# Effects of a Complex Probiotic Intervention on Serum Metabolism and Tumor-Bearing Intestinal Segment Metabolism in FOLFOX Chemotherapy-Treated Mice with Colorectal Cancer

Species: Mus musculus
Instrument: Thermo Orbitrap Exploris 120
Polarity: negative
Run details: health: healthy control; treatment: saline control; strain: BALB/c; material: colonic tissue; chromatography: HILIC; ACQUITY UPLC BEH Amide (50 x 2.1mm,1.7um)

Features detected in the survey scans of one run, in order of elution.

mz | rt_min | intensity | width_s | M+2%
227.066 | 2.51 | 3.1e5 | 7 | -
175.097 | 2.51 | 3.0e5 | 3 | -
292.129 | 2.51 | 2.8e5 | 3 | -
459.057 | 2.51 | 2.6e5 | 3 | -
491.089 | 2.51 | 2.6e5 | 4 | -
429.061 | 2.51 | 2.6e5 | 5 | -
386.001 | 2.51 | 2.5e5 | 4 | -
379.066 | 2.51 | 2.5e5 | 3 | -
371.050 | 2.51 | 2.3e5 | 3 | -
250.972 | 2.51 | 2.2e5 | 5 | -
131.084 | 2.51 | 2.2e5 | 3 | -
85.029 | 2.51 | 2.1e5 | 5 | -
213.051 | 2.51 | 2.1e5 | 5 | -
429.931 | 2.51 | 2.0e5 | 3 | -
294.039 | 2.51 | 2.0e5 | 4 | -
194.045 | 2.51 | 2.0e5 | 4 | -
343.171 | 2.51 | 1.9e5 | 3 | -
180.077 | 2.51 | 1.9e5 | 5 | -
240.046 | 2.51 | 1.9e5 | 22 | -
120.969 | 2.51 | 1.9e5 | 12 | -
419.255 | 2.51 | 1.8e5 | 7 | -
158.048 | 2.51 | 1.8e5 | 5 | -
401.975 | 2.51 | 1.7e5 | 5 | -
335.029 | 2.51 | 1.7e5 | 4 | -
161.008 | 2.51 | 1.6e5 | 5 | -
427.068 | 2.51 | 1.6e5 | 3 | -
288.059 | 2.51 | 1.6e5 | 3 | -
286.049 | 2.51 | 1.6e5 | 5 | -
256.019 | 2.51 | 1.5e5 | 35 | -
138.987 | 2.51 | 1.5e5 | 17 | -
124.983 | 2.51 | 1.4e5 | 7 | -
504.964 | 2.51 | 1.4e5 | 3 | -
250.963 | 2.51 | 1.3e5 | 5 | -
237.972 | 2.52 | 1.5e6 | 5 | -
372.105 | 2.52 | 8.9e5 | 3 | -
272.098 | 2.52 | 8.1e5 | 5 | 13
308.055 | 2.52 | 3.9e5 | 5 | -
167.020 | 2.52 | 3.5e5 | 5 | -
374.084 | 2.52 | 3.2e5 | 5 | -
234.986 | 2.52 | 2.9e5 | 5 | -
